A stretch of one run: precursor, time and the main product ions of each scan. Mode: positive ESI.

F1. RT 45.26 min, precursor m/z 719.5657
m/z|intensidade %
183.9993|100
184.9849|17
702.6210|24

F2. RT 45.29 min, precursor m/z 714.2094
m/z|intensidade %
267.0628|4
355.0354|62
371.0535|100
373.0422|4
531.6167|4
573.5962|4
655.3413|40
669.4729|5
695.7379|6
696.5812|5

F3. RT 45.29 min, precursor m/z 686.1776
m/z|intensidade %
223.0623|22
225.0418|19
281.0493|19
285.0080|26
299.0610|19
341.0156|18
355.0678|100
357.0652|14
359.0269|27
361.0238|18

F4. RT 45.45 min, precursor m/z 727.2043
m/z|intensidade %
543.4889|15
544.5286|9
628.8030|5
629.6913|9
667.4989|83
668.5244|46
669.4751|5
681.5101|60
682.5114|100
709.6625|8

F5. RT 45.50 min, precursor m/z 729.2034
m/z|intensidade %
184.0054|100
185.0531|10
545.6024|7
630.6144|12
669.5187|40
670.5554|18
683.5363|19
684.5959|13
710.8878|10
711.6189|13

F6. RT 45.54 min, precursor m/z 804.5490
m/z|intensidade %
184.0130|100
184.7790|4
605.6173|7
619.6866|42
621.6532|6
663.6747|4
744.5414|19
745.5725|31
785.6759|3
786.7313|10

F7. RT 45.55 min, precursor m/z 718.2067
m/z|intensidade %
184.0441|100
357.0660|19
373.0663|40
577.5952|20
620.4978|19
669.1526|35
683.2148|25
699.7258|18
700.7360|38
701.7257|18

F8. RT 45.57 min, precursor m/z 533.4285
m/z|intensidade %
403.3978|9
432.3517|16
452.5413|11
473.4698|20
475.4437|13
488.3537|25
515.5181|100
516.3865|29
517.3144|8
524.7545|11

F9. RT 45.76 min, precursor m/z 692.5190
m/z|intensidade %
184.0316|100
674.6139|4

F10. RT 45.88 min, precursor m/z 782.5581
m/z|intensidade %
183.9774|100
184.9644|18
186.0156|6
599.6388|4
641.6683|4
722.6780|3
723.6101|24
764.5984|6

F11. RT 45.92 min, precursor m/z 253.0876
m/z|intensidade %
123.0754|6
179.1052|5
193.0064|12
195.0148|63
197.1245|10
207.1963|10
210.9838|87
217.2272|19
225.1870|9
235.1474|100

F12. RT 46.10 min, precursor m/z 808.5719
m/z|intensidade %
184.0020|100
184.9842|18
186.0416|5
623.5365|26
721.5216|3
749.6921|4
790.6482|3

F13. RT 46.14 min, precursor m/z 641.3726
m/z|intensidade %
194.9988|100
355.4179|17
560.3443|10
577.2490|11
583.3888|16
596.6683|13
605.5000|10
622.6541|19
623.6749|43
624.7099|21

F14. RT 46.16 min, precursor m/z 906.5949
m/z|intensidade %
341.1178|30
355.1800|39
429.1401|100
721.6400|34
819.5127|86
821.8016|27
848.6545|51
861.6646|27
888.6289|84
889.5695|38

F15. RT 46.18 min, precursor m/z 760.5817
m/z|intensidade %
183.9638|100
184.9446|6
281.0724|6
504.2329|3
505.1397|6
575.5797|21
619.4969|16
717.5454|9
742.6061|4

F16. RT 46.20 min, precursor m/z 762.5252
m/z|intensidade %
184.0068|15
577.5408|100
578.1711|5
621.5173|25

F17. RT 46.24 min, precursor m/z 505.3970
m/z|intensidade %
253.1517|12
281.1444|22
389.3148|12
417.2710|20
431.0976|12
442.0898|22
447.4835|19
460.3057|62
487.4362|100
488.3846|57

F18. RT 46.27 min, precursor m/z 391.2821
m/z|intensidade %
113.0677|30
148.9851|95
166.9888|21
261.0187|25
279.1306|100
373.3865|5

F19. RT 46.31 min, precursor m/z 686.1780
m/z|intensidade %
223.0622|51
225.0417|15
281.0497|37
285.0081|21
297.0808|7
299.0602|45
341.0162|8
355.0680|100
359.0267|13
429.0866|17

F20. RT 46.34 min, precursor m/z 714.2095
m/z|intensidade %
355.0743|19
371.1246|17
573.5494|100
655.5984|5

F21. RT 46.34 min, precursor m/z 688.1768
m/z|intensidade %
223.0621|81
225.0554|28
281.0499|46
283.0470|29
285.0081|25
299.0598|53
301.0573|40
355.0675|90
356.0688|51
357.0656|100

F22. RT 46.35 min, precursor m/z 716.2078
m/z|intensidade %
184.0347|52
355.0890|33
356.1485|21
357.1389|32
371.0654|29
373.0829|38
574.5951|26
575.5374|100
698.6288|31
699.6287|22

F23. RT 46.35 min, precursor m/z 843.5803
m/z|intensidade %
104.1073|4
143.9457|4
184.0723|100
185.0754|15
186.0780|6
193.0357|13
198.9728|23
221.0671|17
306.9659|4
758.4525|5

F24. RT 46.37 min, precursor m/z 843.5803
m/z|intensidade %
583.6299|82
603.4320|15
651.6595|15
656.7042|29
657.5746|11
658.7776|100
758.6356|18
783.5858|15
825.6697|39
826.5873|13

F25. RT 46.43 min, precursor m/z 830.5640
m/z|intensidade %
183.9587|75
645.5372|11
646.5325|16
647.5078|8
769.5691|9
770.5499|100
771.5270|44
772.3538|5
812.5957|7

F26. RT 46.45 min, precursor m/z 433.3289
m/z|intensidade %
85.1195|29
127.0308|54
141.0600|59
148.9937|21
275.0641|81
289.0546|100
293.1302|28
307.1667|26
320.9012|46
322.9024|32

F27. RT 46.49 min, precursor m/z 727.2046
m/z|intensidade %
184.0457|9
398.3387|10
543.5812|8
544.5157|9
629.5913|21
667.5225|100
668.5256|58
681.5725|9
682.5554|32
709.7181|10

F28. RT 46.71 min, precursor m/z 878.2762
m/z|intensidade %
280.9540|22
355.0507|100
371.0398|28
429.0848|27
445.0891|31
503.1093|27
577.1094|13
791.5048|16
815.1179|50
819.5364|19

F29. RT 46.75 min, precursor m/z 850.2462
m/z|intensidade %
280.9869|14
340.9744|9
355.0587|65
371.0634|18
429.0501|17
445.1218|21
503.0685|18
519.1857|8
577.1569|12
815.1294|100

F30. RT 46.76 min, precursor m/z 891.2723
m/z|intensidade %
463.2178|37
606.3605|54
681.6028|41
687.6454|36
705.6904|59
706.7222|72
803.6569|100
833.5796|63
858.5698|90
873.7925|44

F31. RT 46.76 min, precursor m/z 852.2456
m/z|intensidade %
355.0596|34
356.1166|13
357.0350|31
371.0660|10
431.1877|9
445.2299|8
505.2122|10
579.2263|11
816.0326|12
817.1906|100

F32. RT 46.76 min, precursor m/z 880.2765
m/z|intensidade %
281.0186|18
355.0440|100
356.1602|56
357.0706|62
371.1171|27
373.2053|22
503.2845|26
505.1849|24
793.6810|59
817.2976|75

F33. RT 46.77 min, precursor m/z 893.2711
m/z|intensidade %
606.0944|43
708.6783|72
747.6761|54
808.5642|100
810.0677|47
830.9470|56
833.8160|45
837.5833|67
858.7675|48
876.1736|76

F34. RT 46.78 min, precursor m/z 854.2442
m/z|intensidade %
355.0719|13
356.0870|15
357.0508|23
357.9794|8
359.1428|8
447.2191|8
505.2394|6
794.6323|7
795.6129|7
819.1117|100

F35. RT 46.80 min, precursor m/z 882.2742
m/z|intensidade %
355.1259|42
356.0869|61
357.0780|100
358.1276|41
373.1734|47
447.2391|38
794.5811|74
795.6154|97
818.2952|32
819.2307|84

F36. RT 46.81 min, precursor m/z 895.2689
m/z|intensidade %
701.5417|43
710.6012|75
740.7820|40
810.6731|59
831.7592|47
835.5813|100
836.8147|76
837.7745|69
838.6598|43
877.6683|100

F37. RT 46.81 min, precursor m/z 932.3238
m/z|intensidade %
106.8449|4
129.1519|4
153.1970|4
197.0200|4
286.9887|100
287.9922|18
304.9955|9
448.0157|4
701.7162|4
871.4769|4

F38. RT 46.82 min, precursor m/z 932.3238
m/z|intensidade %
286.9609|100
287.9243|8
627.5581|42
667.5044|7
668.8561|7
770.7214|6
872.7428|9
874.7798|11
914.1439|11
914.7963|10

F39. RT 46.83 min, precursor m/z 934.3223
m/z|intensidade %
286.9796|100
287.9670|21
629.5887|15
649.3143|9
670.9318|9
674.7286|28
872.4612|9
876.4617|30
915.9485|14
916.8187|29

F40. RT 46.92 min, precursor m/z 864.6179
m/z|intensidade %
120.9652|7
124.9991|6
146.9809|12
152.0057|8
184.0721|100
207.9966|8
219.1732|7
370.1715|17
588.3352|7
806.5021|25

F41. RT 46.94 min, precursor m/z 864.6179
m/z|intensidade %
665.6067|16
679.5953|66
723.5479|12
763.5814|19
777.5759|11
779.5294|44
804.6802|9
805.5162|12
806.5592|100
846.6381|22

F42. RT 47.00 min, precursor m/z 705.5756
m/z|intensidade %
184.0377|100
185.0229|28
186.0148|11
687.6367|16

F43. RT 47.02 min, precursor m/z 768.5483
m/z|intensidade %
184.0476|100
627.6110|30
708.5862|6
709.5424|15
725.4921|13
750.6295|4

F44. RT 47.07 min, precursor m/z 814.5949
m/z|intensidade %
184.0163|7
627.5796|7
628.6765|12
629.6259|100
673.5844|83
755.5704|4
756.5894|4
796.7515|4

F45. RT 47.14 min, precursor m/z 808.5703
m/z|intensidade %
184.0019|100
185.0042|18
186.0185|4
748.6189|6
749.5543|11

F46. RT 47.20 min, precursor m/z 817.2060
m/z|intensidade %
184.0287|100
185.0421|12
631.6707|40
632.6333|45
675.5950|48
676.7188|21
757.6812|24
758.6554|16
798.7705|53
799.7104|44

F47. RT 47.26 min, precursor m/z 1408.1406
m/z|intensidade %
703.7158|53
704.6772|100
705.6520|52
718.7838|4
886.7214|28
887.7731|71
888.7588|47

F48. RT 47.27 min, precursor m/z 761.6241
m/z|intensidade %
183.9770|83
184.9945|8
577.5386|89
621.4908|100
622.5958|3
703.5208|4
719.4675|8
744.5359|12

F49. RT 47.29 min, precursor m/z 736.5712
m/z|intensidade %
183.9995|100
185.0151|26
186.0141|8
551.5272|5
595.5496|3
673.5579|4
677.5444|3
693.6012|7
718.7581|12

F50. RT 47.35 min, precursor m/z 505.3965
m/z|intensidade %
184.0892|17
281.1141|18
417.1624|17
446.4426|15
447.3696|13
460.3747|48
486.5286|16
487.4205|100
488.3388|25
489.0412|13

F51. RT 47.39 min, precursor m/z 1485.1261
m/z|intensidade %
703.6504|51
704.7406|5
717.7094|3
781.7095|5
782.6447|82
783.3616|4
796.6875|8
964.9243|9
965.7098|100
966.3774|4

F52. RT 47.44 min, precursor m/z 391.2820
m/z|intensidade %
71.0734|10
113.0782|33
148.9367|95
166.9111|18
260.9999|20
279.1082|100
373.2931|12

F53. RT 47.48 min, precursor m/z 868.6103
m/z|intensidade %
258.1299|37
564.3322|14
611.6056|47
683.6620|100
685.6124|15
725.7557|15
767.6793|28
809.6113|18
810.6257|20
850.6080|36

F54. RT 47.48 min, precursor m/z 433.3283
m/z|intensidade %
98.9837|100
149.0224|40
208.9514|10
210.9486|11
238.9982|3
415.3396|3

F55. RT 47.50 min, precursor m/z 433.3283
m/z|intensidade %
85.1076|33
127.1171|46
141.0500|67
275.0460|100
289.1471|75
293.1229|34
307.1606|25
320.8943|29
322.9507|26
415.3639|27

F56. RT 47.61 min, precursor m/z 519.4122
m/z|intensidade %
281.0959|17
459.4484|11
460.4077|12
461.4592|18
473.4866|16
474.4109|54
500.6660|31
501.4918|100
502.5213|98
503.2450|12

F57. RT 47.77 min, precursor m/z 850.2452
m/z|intensidade %
355.0880|100
371.1508|28
429.1048|21
445.1962|35
503.1181|27
512.3031|29
665.6633|21
814.6127|23
815.2701|93
832.6655|22

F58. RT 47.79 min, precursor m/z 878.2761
m/z|intensidade %
281.0663|15
355.0529|100
371.0635|31
429.1633|27
445.1371|29
503.1686|30
791.5210|15
815.0797|53
819.6548|51
860.6899|15

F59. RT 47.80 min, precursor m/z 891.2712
m/z|intensidade %
611.5791|45
705.7922|42
706.6084|49
803.6708|39
805.6611|28
806.6897|33
809.5780|34
845.7941|29
872.7937|55
873.8356|100

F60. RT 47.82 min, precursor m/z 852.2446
m/z|intensidade %
183.9852|11
281.0722|10
355.0254|23
356.1688|10
357.0832|17
429.0730|10
792.9243|14
793.6562|29
817.1924|100
834.7517|15

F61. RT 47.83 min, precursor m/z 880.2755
m/z|intensidade %
355.1232|67
356.1191|49
357.0368|47
373.0766|21
445.2035|25
635.7288|24
636.6831|42
793.6338|100
817.0474|90
820.6095|56

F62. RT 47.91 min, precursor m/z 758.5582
m/z|intensidade %
184.0381|100
185.0104|17
186.0584|7
281.0256|9
429.1518|5
503.0795|12
699.5846|5

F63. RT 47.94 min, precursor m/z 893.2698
m/z|intensidade %
630.6147|66
707.6124|35
708.6970|90
795.8488|40
829.7568|43
834.0140|40
834.6636|78
848.5321|43
874.8508|100
875.6818|88

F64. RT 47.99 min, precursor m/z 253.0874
m/z|intensidade %
168.9507|10
177.1025|9
179.1352|5
193.0638|29
195.0822|73
197.1146|11
207.0976|13
210.9759|100
217.1785|23
235.1493|94

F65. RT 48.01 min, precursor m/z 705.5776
m/z|intensidade %
124.9992|3
184.0722|100
185.0759|26
186.0766|11

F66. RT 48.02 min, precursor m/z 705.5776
m/z|intensidade %
184.0277|100
185.0317|31
186.0000|13
687.6276|19

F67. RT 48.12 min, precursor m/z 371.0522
m/z|intensidade %
116.9674|15
195.0347|100
268.9482|8
285.0081|7
310.9952|10
329.0055|10
353.0418|4
355.0678|7
371.0525|6

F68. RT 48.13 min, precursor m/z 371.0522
m/z|intensidade %
128.9966|4
194.9991|8
259.1618|12
294.9673|4
311.0165|3
328.9586|32
353.0407|10
355.0518|100

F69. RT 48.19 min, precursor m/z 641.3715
m/z|intensidade %
194.9761|100
355.3735|69
456.4863|23
560.6791|20
578.4641|27
583.6022|19
596.6029|17
622.8442|24
623.5483|52
624.6812|30

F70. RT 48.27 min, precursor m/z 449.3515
m/z|intensidade %
99.1015|18
141.0550|67
142.0813|52
289.1342|35
290.1130|100
291.1291|84
308.1931|29
309.1957|42
431.3507|53
433.0742|22

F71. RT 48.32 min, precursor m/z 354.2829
m/z|intensidade %
103.0442|100
175.0687|69
266.9718|8
337.2431|28

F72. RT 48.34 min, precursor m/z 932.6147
m/z|intensidade %
287.0387|31
627.5531|100
648.0153|8
669.5857|8
728.6174|36
778.7048|8
872.9558|10
874.5311|66
875.1600|7
914.7793|37

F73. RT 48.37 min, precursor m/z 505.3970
m/z|intensidade %
264.2850|21
283.1108|22
429.2896|23
442.1443|25
449.5390|22
460.2845|100
463.4403|22
487.4836|97
488.4981|39
489.2807|29

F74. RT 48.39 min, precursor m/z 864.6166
m/z|intensidade %
540.6600|17
651.7340|11
679.6409|100
680.4631|10
728.5967|74
801.4855|21
805.5538|10
806.6783|35
846.7996|30
847.7102|10

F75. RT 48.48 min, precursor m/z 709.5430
m/z|intensidade %
124.9992|3
184.0722|100
185.0760|36
186.0766|31
187.0801|4

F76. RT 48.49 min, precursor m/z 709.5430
m/z|intensidade %
184.0450|100
185.0017|49
186.0352|38
187.0196|5

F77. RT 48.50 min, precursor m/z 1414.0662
m/z|intensidade %
706.5804|59
707.6115|100
708.6063|55
720.5720|9
721.6050|14
722.6270|8
890.7352|5
891.7128|5
1355.1133|5

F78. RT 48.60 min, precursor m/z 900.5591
m/z|intensidade %
514.4002|12
706.5969|100
844.6008|3
882.6234|11

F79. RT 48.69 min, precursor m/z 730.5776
m/z|intensidade %
184.0091|100
185.0837|8
546.5060|3
547.5180|7
670.5327|14
671.5304|70
712.7509|8

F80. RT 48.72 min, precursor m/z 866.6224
m/z|intensidade %
184.1559|8
430.3777|6
625.6700|8
648.5806|9
681.6970|100
806.6553|11
807.6681|10
808.6736|15
828.6644|6
848.7406|21

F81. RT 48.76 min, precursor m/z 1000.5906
m/z|intensidade %
309.3639|50
450.3668|44
523.8324|91
647.4570|52
693.5445|53
728.7278|100
744.6184|52
870.7361|64
965.0851|83
991.8228|46

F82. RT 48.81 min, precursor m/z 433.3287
m/z|intensidade %
98.9837|100
149.0225|30
208.9520|11
210.9488|15
238.9991|3

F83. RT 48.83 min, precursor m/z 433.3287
m/z|intensidade %
85.1188|27
127.0691|57
141.0874|60
148.9948|17
275.0883|100
289.0417|86
293.1551|33
307.1900|24
320.9228|50
322.9434|39

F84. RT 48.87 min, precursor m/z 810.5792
m/z|intensidade %
124.9989|3
184.0720|100
185.0757|23
186.0763|20
207.9967|4

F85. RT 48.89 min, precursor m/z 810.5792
m/z|intensidade %
184.0279|100
185.0324|31
186.0281|18
187.0157|4
611.5626|16
625.6063|18
669.7423|6
728.6388|40
751.6112|7
792.6338|7

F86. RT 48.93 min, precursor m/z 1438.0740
m/z|intensidade %
706.5929|89
720.5833|13
732.6104|100
746.6425|13
889.6686|6
915.7039|6
1379.1052|5

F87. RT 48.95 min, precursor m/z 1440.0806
m/z|intensidade %
706.6039|65
707.6233|82
708.6029|44
721.6346|12
732.6493|56
733.6249|100
734.6230|71
747.6600|16
748.6577|11
1381.2233|10

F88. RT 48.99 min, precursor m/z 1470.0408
m/z|intensidade %
706.7144|89
720.7426|30
734.6277|27
736.6510|51
737.7609|52
738.7239|29
764.6432|100
1104.4244|28
1117.7052|56
1411.1580|26

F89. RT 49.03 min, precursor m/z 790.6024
m/z|intensidade %
183.9586|13
605.5901|100
606.3606|3
649.5637|37
732.6132|60
772.6763|4

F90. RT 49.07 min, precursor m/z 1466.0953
m/z|intensidade %
732.5868|61
733.6135|100
734.6056|59
746.5940|9
747.6013|15
748.5911|9
915.6765|3
916.6824|6
917.7407|5
1407.1262|5

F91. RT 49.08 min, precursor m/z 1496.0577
m/z|intensidade %
720.6434|12
732.6396|83
733.6877|21
748.7035|38
763.5542|17
764.6381|100
790.7090|40
1130.0076|11
1131.0629|11
1437.2012|16

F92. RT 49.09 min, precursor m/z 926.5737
m/z|intensidade %
656.6736|20
669.4961|23
728.8229|18
866.7169|18
867.6357|23
869.5046|23
890.8647|25
892.7665|18
908.8097|100
910.0787|25

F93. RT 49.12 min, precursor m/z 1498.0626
m/z|intensidade %
732.6477|25
733.6987|14
734.7250|14
748.6378|22
750.6616|20
765.6284|25
766.6686|100
792.1431|13
792.8370|15
1131.9651|49

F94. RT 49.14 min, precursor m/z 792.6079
m/z|intensidade %
184.0452|34
605.6479|8
606.6464|7
607.6262|46
623.5814|100
650.5982|5
651.5952|51
733.5450|10
734.6206|27
774.6681|17

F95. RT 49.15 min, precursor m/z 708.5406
m/z|intensidade %
184.0723|100
185.0760|26
186.0767|12

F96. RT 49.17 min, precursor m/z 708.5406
m/z|intensidade %
184.0503|100
185.0265|31
186.0315|14

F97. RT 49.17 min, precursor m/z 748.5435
m/z|intensidade %
183.9982|100
362.2311|5
364.3155|4
565.6614|6
688.5656|7
689.5281|21
730.5944|52

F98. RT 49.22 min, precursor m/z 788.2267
m/z|intensidade %
183.9903|36
603.6163|82
645.5386|8
646.5613|82
647.5714|32
664.6763|8
728.4351|12
743.7897|12
744.5332|100
745.5475|32

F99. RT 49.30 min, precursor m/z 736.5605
m/z|intensidade %
184.0722|100
185.0760|33
186.0766|36
187.0800|9

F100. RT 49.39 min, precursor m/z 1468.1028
m/z|intensidade %
98.9836|3
124.9991|10
184.0721|100
185.0758|19
186.0764|10

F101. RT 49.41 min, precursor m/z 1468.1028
m/z|intensidade %
732.6733|27
733.6296|70
734.6489|100
735.6527|67
736.6785|26
747.6442|11
748.6682|16
749.7298|11
918.7303|6
1409.2993|7

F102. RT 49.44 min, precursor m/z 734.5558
m/z|intensidade %
184.0659|100
185.0349|27
186.0392|11

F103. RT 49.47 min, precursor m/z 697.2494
m/z|intensidade %
146.9808|100
147.9844|7
184.0722|39
330.8900|5
506.1277|6
518.1815|5
551.4918|30
573.4757|25

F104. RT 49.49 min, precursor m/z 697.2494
m/z|intensidade %
184.0659|5
550.2982|5
551.5278|8
571.5629|10
572.5748|40
573.5870|100
599.6248|4
679.5504|7

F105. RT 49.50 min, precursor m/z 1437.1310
m/z|intensidade %
704.9958|6
705.6431|70
719.6727|4
732.5897|100
733.6367|9
734.7180|4
746.7223|9
915.6893|100
916.7367|9
917.6897|4

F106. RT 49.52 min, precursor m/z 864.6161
m/z|intensidade %
184.0455|8
478.4105|13
526.4778|9
679.6725|100
804.7853|19
805.6278|14
806.7031|16
828.6017|8
846.7009|30
847.5088|11

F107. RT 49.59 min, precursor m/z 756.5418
m/z|intensidade %
183.9955|11
572.5134|12
573.5138|16
695.5834|5
696.5918|69
697.5020|100
698.4213|4

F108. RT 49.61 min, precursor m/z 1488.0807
m/z|intensidade %
705.6593|9
706.5864|70
754.6008|16
755.5898|27
756.6074|17
782.6490|100
783.6239|14
796.6383|12
965.7134|13
966.6973|14

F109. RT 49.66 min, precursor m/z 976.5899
m/z|intensidade %
702.6508|22
720.4988|42
732.8951|26
754.6821|38
793.6219|28
900.6654|36
913.9752|32
918.1346|53
925.7462|35
958.7397|100

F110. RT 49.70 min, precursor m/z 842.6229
m/z|intensidade %
655.6259|11
656.6198|14
657.6368|100
783.6150|5
784.6429|37
824.6698|5

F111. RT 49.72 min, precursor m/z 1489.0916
m/z|intensidade %
706.6725|16
707.6270|23
708.6252|9
732.6342|92
746.6494|14
758.6829|100
772.6487|17
782.6464|14
783.6495|32
784.6838|20

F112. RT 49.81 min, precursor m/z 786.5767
m/z|intensidade %
120.9655|11
124.9989|8
164.0070|7
184.0721|100
185.0757|30
186.0765|29
187.0802|6
645.4825|9

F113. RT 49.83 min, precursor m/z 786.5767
m/z|intensidade %
183.9750|100
184.9701|35
185.9911|36
186.9851|8
645.6057|34
663.6263|4
727.5674|11
743.5240|44

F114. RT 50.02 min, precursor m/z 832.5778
m/z|intensidade %
184.0182|100
355.1312|9
647.5762|15
648.6664|3
771.6150|6
772.5885|26
773.5946|13
813.6201|3
814.6815|8

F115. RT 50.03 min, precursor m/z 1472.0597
m/z|intensidade %
468.2787|24
480.3036|23
551.6972|20
690.4744|48
728.7399|47
732.6819|100
735.0458|23
740.9170|24
1331.3220|23
1413.1847|22

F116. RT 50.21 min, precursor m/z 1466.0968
m/z|intensidade %
732.6217|67
733.6151|100
734.6071|70
746.6268|9
747.6592|15
748.6958|10
915.6443|3
916.7542|7
917.6949|5
1407.1913|6

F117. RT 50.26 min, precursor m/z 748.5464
m/z|intensidade %
183.9908|43
359.2498|4
361.2441|23
364.2444|6
388.2801|100
390.2645|16
607.5471|6
688.5220|9
689.5302|10
730.5516|37

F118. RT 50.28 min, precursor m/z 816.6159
m/z|intensidade %
183.9992|20
629.6344|5
630.6536|9
631.6241|88
675.6040|100
676.2235|4
758.6356|26
797.7488|3
798.6320|13

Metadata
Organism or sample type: Mus musculus
Instrument: LTQ Orbitrap Velos Pro
Study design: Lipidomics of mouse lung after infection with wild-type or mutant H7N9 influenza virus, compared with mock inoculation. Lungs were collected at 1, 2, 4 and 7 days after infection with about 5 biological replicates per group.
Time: 1 days
Method: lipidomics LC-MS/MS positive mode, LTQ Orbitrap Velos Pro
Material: lung
Dataset: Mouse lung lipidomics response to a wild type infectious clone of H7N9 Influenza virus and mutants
